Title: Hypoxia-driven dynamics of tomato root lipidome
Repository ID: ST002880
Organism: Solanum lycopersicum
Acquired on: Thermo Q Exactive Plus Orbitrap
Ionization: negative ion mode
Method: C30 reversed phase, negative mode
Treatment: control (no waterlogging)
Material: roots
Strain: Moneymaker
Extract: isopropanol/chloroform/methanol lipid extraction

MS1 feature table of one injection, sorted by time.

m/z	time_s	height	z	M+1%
170.8321	1589	1.3e5	-	-
146.9222	1589	1.1e5	-	-
927.7288	1589	1.1e5	1	77
129.9744	1589	8.5e4	-	-
342.8547	1589	6.8e4	-	-
251.8850	1589	6.7e4	-	-
173.8680	1589	6.2e4	-	-
168.8351	1590	8.0e4	-	-
799.6970	1591	2.9e5	1	55
234.9234	1591	6.8e4	-	-
220.8768	1592	4.9e5	-	-
216.8789	1592	4.1e5	-	-
116.9198	1592	2.9e5	-	-
190.8874	1592	2.0e5	-	-
188.8868	1592	1.4e5	-	-
163.8391	1592	1.4e5	-	-
146.9647	1592	1.3e5	-	-
187.8878	1592	1.2e5	-	-
160.8915	1592	1.1e5	-	-
144.0265	1592	7.6e4	-	-
158.8920	1592	6.4e4	-	-
172.8290	1592	6.1e4	-	-
180.9720	1594	5.1e5	1	3
219.8780	1594	4.8e5	-	-
239.0592	1594	3.5e5	-	-
221.8781	1594	2.9e5	-	-
313.0784	1594	2.6e5	-	-
293.0489	1594	1.8e5	-	-
165.0398	1594	1.8e5	-	-
165.8362	1594	1.7e5	-	-
264.9342	1594	1.3e5	-	-
195.0242	1594	1.2e5	-	-
241.8560	1594	1.2e5	-	-
190.8584	1594	1.1e5	-	-
359.0838	1594	1.0e5	-	-
192.8895	1594	9.9e4	-	-
196.8781	1594	9.5e4	-	-
285.0650	1594	9.3e4	-	-
223.0278	1594	9.2e4	-	-
189.8881	1594	9.2e4	-	-
186.8870	1594	8.5e4	-	-
164.8943	1594	8.3e4	-	-
243.8532	1594	8.0e4	-	-
161.8929	1594	7.2e4	-	-
683.6343	1599	3.9e5	1	50
113.0230	1599	2.3e5	-	-
433.3684	1599	9.1e4	-	-
915.7289	1601	3.2e5	1	65
112.9461	1601	1.6e5	-	-
112.9803	1602	2.2e5	-	-
117.9349	1605	2.9e5	-	-
239.0593	1605	1.4e5	-	-
313.0784	1605	1.2e5	-	-
929.7445	1605	1.0e5	1	51
165.0398	1605	9.2e4	-	-
145.0494	1607	2.5e5	-	-
194.8773	1607	6.2e4	-	-
280.8981	1608	3.4e5	-	-
146.9647	1608	1.5e5	-	-
165.8362	1608	8.7e4	-	-
163.8391	1608	6.5e4	-	-
144.0265	1608	5.9e4	-	-
112.9446	1610	1.9e5	-	-
941.7444	1612	2.9e5	1	72
955.7596	1612	7.1e4	-	-
117.9349	1614	3.0e5	-	-
112.9803	1614	2.1e5	-	-
929.7446	1614	1.2e5	1	57
239.0593	1616	1.2e5	-	-
313.0784	1616	8.8e4	-	-
165.0397	1616	6.2e4	-	-
431.0865	1616	5.9e4	-	-
117.9349	1617	3.1e5	-	-
131.0700	1617	8.4e4	-	-
338.8573	1617	5.9e4	-	-
113.0233	1618	2.4e5	-	-
158.9897	1618	1.0e5	-	-
146.9223	1621	9.0e4	-	-
955.7600	1621	4.4e5	1	70
112.9456	1621	1.8e5	-	-
113.0217	1622	6.2e4	-	-
929.7444	1624	1.8e5	1	57
163.8392	1624	9.7e4	-	-
264.9342	1624	9.4e4	-	-
165.8362	1624	7.7e4	-	-
239.0593	1626	1.8e5	-	-
313.0784	1626	1.3e5	1	18
165.0397	1626	9.1e4	-	-
223.0278	1626	6.0e4	-	-
113.0237	1627	1.7e5	-	-
113.0226	1629	2.4e5	-	-
112.9799	1632	2.0e5	-	-
182.9876	1632	1.2e5	-	-
955.7601	1634	3.0e5	1	69
112.9452	1634	2.1e5	-	-
239.0593	1634	1.7e5	-	-
313.0785	1634	1.2e5	-	-
165.0397	1634	9.4e4	-	-
223.0277	1634	5.9e4	-	-
134.8936	1636	3.0e5	-	-
280.8981	1637	3.8e5	-	-
384.9350	1637	1.9e5	1	7
146.9222	1637	8.5e4	-	-
112.9464	1638	1.3e5	-	-
348.8854	1638	9.3e4	-	-
711.6657	1640	3.6e5	1	52
313.0784	1642	1.2e5	-	-
146.9224	1642	7.0e4	-	-
943.7601	1645	3.0e5	1	62
103.0385	1647	1.6e5	-	-
112.9803	1647	2.3e5	-	-
957.7759	1648	2.5e5	1	65
239.0594	1648	1.6e5	-	-
113.0226	1651	2.0e5	-	-
128.0339	1652	8.8e4	-	-
969.7756	1654	3.5e5	1	71
113.0234	1656	1.9e5	-	-
112.9459	1656	1.6e5	-	-
112.9805	1658	2.0e5	-	-
280.8981	1661	4.4e5	-	-
983.7913	1661	2.1e5	1	66
138.0183	1661	1.6e5	-	-
251.8850	1661	7.2e4	-	-
165.8362	1663	1.0e5	-	-
164.8943	1663	5.8e4	-	-
134.8936	1665	3.2e5	-	-
112.9802	1665	2.0e5	-	-
971.7916	1667	3.7e5	1	69
739.6971	1673	2.9e5	1	56
117.9349	1674	3.3e5	-	-
112.9802	1674	2.1e5	-	-
113.0226	1675	2.4e5	-	-
112.9800	1677	2.0e5	-	-
997.8072	1679	1.3e5	1	71
112.9448	1685	2.0e5	-	-
985.8075	1685	6.7e4	1	60
302.9536	1685	5.8e4	-	-
138.0183	1686	1.6e5	-	-
753.7125	1688	4.0e5	1	48
397.8885	1688	1.2e5	-	-
249.9635	1689	4.1e5	1	20
193.8786	1691	6.4e4	-	-
117.9349	1693	3.7e5	-	-
188.8869	1693	1.3e5	-	-
219.8780	1694	4.5e5	-	-
220.8769	1694	4.5e5	-	-
216.8789	1694	3.9e5	-	-
146.9647	1694	3.1e5	-	-
221.8782	1694	2.7e5	-	-
224.8797	1694	2.6e5	-	-
218.8773	1694	2.5e5	-	-
190.8874	1694	2.1e5	-	-
293.0490	1694	1.5e5	-	-
187.8879	1694	1.3e5	-	-
184.8889	1694	1.2e5	1	10
196.8781	1694	1.2e5	-	-
129.9744	1694	1.1e5	-	-
194.8773	1694	7.9e4	-	-
103.9750	1694	7.0e4	-	-
192.8894	1694	6.9e4	-	-
224.9988	1694	6.6e4	-	-
190.8793	1694	6.3e4	-	-
158.8920	1694	6.1e4	-	-
214.9086	1697	7.9e4	-	-
112.9802	1699	2.0e5	-	-
113.0226	1702	2.3e5	-	-
112.9802	1702	2.1e5	-	-
767.7284	1702	8.7e4	-	-
195.0242	1704	2.1e5	1	10
321.8695	1709	1.0e5	-	-
319.8725	1715	3.3e5	-	-
248.8491	1715	1.5e5	-	-
250.8469	1715	7.8e4	-	-
781.7441	1715	6.3e4	-	-
213.9100	1718	2.8e5	-	-
112.9455	1718	2.0e5	-	-
210.9157	1718	1.6e5	-	-
243.8532	1720	2.6e5	-	-
165.8362	1720	2.3e5	-	-
170.8322	1720	2.3e5	-	-
163.8392	1720	2.2e5	-	-
190.8584	1720	1.6e5	-	-
170.9432	1720	1.6e5	-	-
285.0314	1720	1.5e5	-	-
144.0266	1720	1.5e5	-	-
192.8557	1720	1.3e5	-	-
243.9527	1720	1.2e5	-	-
172.8291	1720	1.2e5	-	-
264.9343	1720	1.2e5	-	-
113.0234	1721	2.1e5	-	-
317.0056	1721	1.9e5	-	-
168.8352	1721	1.7e5	-	-
154.9724	1723	3.0e5	-	-
520.9096	1723	9.3e4	-	-
236.9206	1723	7.3e4	-	-
241.8561	1728	3.9e5	-	-
795.7595	1728	1.2e5	-	-
316.9475	1728	6.5e4	-	-
234.9234	1730	2.0e5	-	-
175.9802	1730	1.1e5	-	-
268.8755	1730	1.1e5	-	-
189.8881	1730	7.5e4	-	-
167.8332	1730	6.5e4	-	-
455.8474	1734	1.0e5	-	-
212.8449	1739	6.8e4	-	-
246.8522	1741	1.2e5	-	-
112.9800	1745	2.1e5	-	-
113.0221	1745	1.9e5	-	-
396.8907	1746	6.2e4	-	-
112.9456	1747	2.0e5	-	-
348.8855	1749	1.3e5	-	-
112.9803	1751	2.2e5	-	-
103.0385	1751	1.7e5	-	-
113.0233	1752	2.0e5	-	-
112.9804	1761	2.1e5	-	-
112.9803	1761	1.9e5	-	-
112.9456	1764	1.8e5	-	-
113.0230	1773	2.2e5	-	-
334.8545	1779	1.1e5	-	-
228.9821	1779	6.2e4	-	-
289.8661	1780	2.9e5	-	-
252.8768	1780	6.4e4	-	-
286.8652	1782	2.8e5	-	-
212.8449	1782	1.1e5	-	-
332.8547	1782	6.6e4	-	-
150.8883	1783	8.0e4	-	-
330.8568	1784	9.9e4	-	-
112.9805	1785	2.0e5	-	-
288.8647	1787	4.6e5	-	-
292.8676	1788	2.9e5	-	-
136.8903	1788	2.3e5	-	-
112.9801	1788	2.0e5	-	-
433.3684	1788	9.6e4	-	-
135.8934	1788	8.7e4	-	-
287.8659	1790	4.5e5	-	-
338.8574	1790	8.1e4	-	-
113.0221	1793	1.8e5	-	-
113.0229	1800	2.2e5	-	-
258.8755	1800	9.9e4	-	-
112.9804	1804	1.8e5	-	-
119.9455	1804	6.4e4	-	-
256.8747	1805	7.5e4	-	-
121.0281	1808	1.7e5	-	-
112.9807	1808	1.6e5	-	-
213.8464	1809	1.5e5	-	-
214.8508	1812	4.6e5	-	-
112.9800	1814	2.2e5	-	-
180.8585	1814	2.2e5	-	-
112.9456	1814	1.9e5	-	-
176.8581	1814	1.1e5	-	-
179.8593	1814	9.2e4	-	-
214.8458	1817	3.5e5	-	-
216.8478	1817	1.5e5	-	-
165.0182	1820	7.6e4	-	-
174.8599	1822	1.7e5	-	-
177.8590	1822	1.5e5	-	-
178.8580	1822	1.5e5	-	-
182.8605	1822	9.9e4	-	-
211.8455	1822	9.4e4	-	-
182.8558	1822	7.4e4	-	-
160.8408	1823	6.4e4	-	-
112.9808	1825	2.0e5	-	-
243.7549	1825	6.2e4	-	-
193.8147	1827	1.0e5	-	-
211.8501	1829	3.4e5	-	-
113.0225	1829	2.0e5	-	-
138.0183	1829	1.7e5	-	-
299.9189	1829	1.6e5	-	-
179.8394	1829	1.2e5	-	-
333.8557	1829	1.1e5	-	-
137.0231	1829	8.2e4	-	-
112.9445	1830	1.5e5	-	-
201.8013	1833	2.0e5	-	-
112.9799	1834	2.1e5	-	-
181.8365	1838	1.1e5	-	-
241.7576	1840	9.9e4	-	-
319.8169	1844	1.7e5	-	-
112.9803	1847	2.1e5	-	-
113.0221	1851	1.5e5	-	-
134.8936	1852	4.9e5	-	-
321.8139	1852	1.8e5	-	-
273.8271	1853	2.9e5	-	-
275.8240	1853	2.6e5	-	-
145.0858	1853	8.5e4	-	-
113.0238	1854	1.6e5	-	-
277.8210	1854	8.3e4	-	-
323.8110	1854	6.6e4	-	-
139.0057	1856	6.6e4	-	-
162.0185	1857	9.9e4	-	-
112.9803	1859	2.3e5	-	-
138.0183	1859	1.8e5	-	-
335.8559	1868	8.1e4	-	-
112.9802	1870	2.1e5	-	-
113.0227	1872	2.5e5	-	-
112.9804	1877	2.1e5	-	-
113.0239	1882	1.3e5	-	-
112.9802	1885	2.3e5	-	-
112.9448	1889	2.0e5	-	-
215.0091	1889	7.2e4	-	-
113.0227	1892	2.4e5	-	-
112.9804	1893	2.2e5	-	-
113.0238	1896	1.7e5	-	-
284.8669	1897	4.1e5	-	-
160.9172	1897	2.4e5	-	-
232.9862	1897	1.5e5	-	-
112.9457	1899	1.9e5	-	-
112.9445	1902	1.8e5	-	-
112.9459	1906	2.2e5	-	-
112.9801	1906	1.9e5	-	-
134.8936	1909	4.7e5	-	-
113.0227	1909	2.4e5	-	-
103.0385	1914	1.8e5	-	-
323.0470	1915	7.0e4	-	-
113.0231	1920	2.6e5	-	-
112.9802	1922	2.4e5	-	-
255.8759	1922	7.1e4	-	-
117.9349	1923	4.0e5	-	-
113.0225	1923	2.2e5	-	-
122.0232	1925	7.6e4	-	-
112.9448	1926	2.1e5	-	-
134.8936	1931	4.3e5	-	-
119.1063	1932	1.1e5	-	-
137.0343	1936	7.4e4	-	-
116.9194	1941	3.9e5	-	-
300.0675	1941	1.1e5	-	-
113.0227	1943	2.6e5	-	-
112.9805	1943	2.4e5	-	-
113.0222	1950	2.1e5	-	-
112.9804	1951	2.4e5	-	-
113.0231	1954	2.4e5	-	-
112.9457	1958	2.2e5	-	-
160.8915	1959	9.5e4	-	-
113.0226	1960	2.7e5	-	-
112.9804	1960	2.4e5	-	-
113.0231	1967	2.7e5	-	-
212.8449	1969	7.1e4	-	-
112.9444	1971	1.9e5	-	-
103.0385	1971	1.8e5	-	-
368.9612	1974	6.6e4	-	-
348.8855	1984	6.8e4	-	-
150.8883	1985	7.0e4	-	-
158.9898	1986	1.1e5	-	-
113.0228	1988	2.5e5	-	-
113.0213	1991	7.6e4	-	-
112.9449	1994	2.2e5	-	-
212.8449	1994	6.3e4	-	-
112.9800	1995	2.7e5	-	-
112.9804	2008	2.6e5	-	-
114.9883	2011	1.6e5	-	-
113.0217	2013	1.1e5	-	-
134.8933	2016	4.8e5	-	-
103.0385	2016	1.7e5	-	-
112.9456	2017	2.3e5	-	-
113.0232	2022	2.0e5	-	-
112.9461	2022	1.9e5	-	-
113.0227	2023	2.6e5	-	-
112.9805	2024	2.4e5	-	-
112.9449	2027	2.3e5	-	-
112.9808	2032	2.1e5	-	-
113.0232	2038	2.6e5	-	-
112.9801	2042	2.5e5	-	-
113.0237	2047	2.2e5	-	-
103.0385	2047	1.7e5	-	-
112.9802	2048	2.5e5	-	-
113.0227	2052	2.7e5	-	-
116.9194	2056	3.1e5	-	-
112.9802	2056	2.6e5	-	-
158.8920	2058	6.1e4	-	-
112.9457	2065	2.4e5	-	-
158.9898	2065	1.0e5	-	-
103.0385	2067	1.9e5	-	-
112.9807	2069	2.4e5	-	-
117.9349	2073	3.2e5	-	-
113.0237	2073	2.0e5	-	-
150.8883	2073	6.1e4	-	-
194.0814	2081	1.8e5	-	-
112.9464	2081	1.6e5	-	-
228.9053	2082	3.3e5	-	-
113.0228	2082	2.7e5	-	-
112.9802	2089	2.6e5	-	-
101.9322	2094	1.0e5	-	-
112.9458	2096	2.1e5	-	-
112.9802	2097	2.8e5	-	-
135.8934	2097	5.8e4	-	-
112.9449	2099	2.2e5	-	-
134.8935	2101	4.1e5	-	-
112.9461	2107	1.8e5	-	-
113.0237	2108	2.1e5	-	-
134.8933	2110	4.1e5	-	-
112.9446	2110	2.2e5	-	-
112.9804	2111	2.6e5	-	-
138.0183	2111	1.8e5	-	-
117.9349	2112	3.2e5	-	-
113.0228	2112	2.6e5	-	-
113.0228	2126	2.7e5	-	-
101.9322	2126	9.8e4	-	-
134.8935	2127	4.0e5	-	-
112.9803	2129	2.4e5	-	-
103.0385	2133	1.7e5	-	-
112.9802	2135	2.5e5	-	-
